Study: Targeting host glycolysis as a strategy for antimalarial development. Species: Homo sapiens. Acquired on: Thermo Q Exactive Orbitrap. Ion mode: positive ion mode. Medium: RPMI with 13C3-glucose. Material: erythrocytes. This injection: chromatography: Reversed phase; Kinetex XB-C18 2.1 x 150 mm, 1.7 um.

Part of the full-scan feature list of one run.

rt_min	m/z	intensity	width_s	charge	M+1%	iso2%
1.28	797.737	1.4e6	6	-	-	-
1.28	842.391	1.4e6	6	-	-	-
1.28	757.847	1.3e6	3	-	-	-
1.28	721.908	1.2e6	5	-	-	-
1.28	757.903	9.6e5	4	-	-	-
1.28	721.052	9.3e5	5	-	-	-
1.28	720.664	6.1e5	5	-	-	-
1.28	719.429	5.3e5	6	-	-	-
1.30	393.020	1.0e6	8	-	-	-
1.30	658.828	9.7e5	6	-	-	-
1.31	120.048	2.8e6	11	-	-	-
1.31	841.667	1.1e6	6	3	107	-
1.31	390.010	1.0e6	8	-	-	-
1.31	754.446	9.6e5	6	-	-	-
1.31	720.906	5.9e5	6	-	-	-
1.32	159.031	2.2e7	19	-	-	-
1.32	376.259	8.7e6	9	1	23	-
1.32	134.045	6.3e6	4	-	-	-
1.32	393.286	6.2e6	5	1	24	-
1.32	421.317	5.6e6	4	1	22	-
1.32	247.144	3.0e6	9	-	-	-
1.32	287.978	2.8e6	12	-	-	-
1.32	209.964	1.9e6	14	-	-	-
1.32	157.028	1.6e6	9	-	-	-
1.32	269.968	6.7e5	4	-	-	-
1.33	79.022	3.9e9	4	-	-	-
1.33	148.060	1.6e7	6	1	6	-
1.33	158.035	3.6e6	19	-	-	-
1.33	277.950	1.2e6	7	-	-	-
1.33	293.925	8.9e5	10	-	-	-
1.33	78.014	6.1e5	12	-	-	-
1.33	161.027	5.6e5	5	-	-	-
1.34	81.018	2.0e8	4	1	3	1
1.34	246.931	2.5e6	9	-	-	-
1.34	146.007	2.4e6	16	-	-	-
1.34	146.986	1.8e6	12	-	-	-
1.34	248.932	1.4e6	11	-	-	-
1.34	157.041	9.8e5	14	-	-	-
1.34	213.963	8.1e5	11	-	-	-
1.34	145.489	6.1e5	2	-	-	-
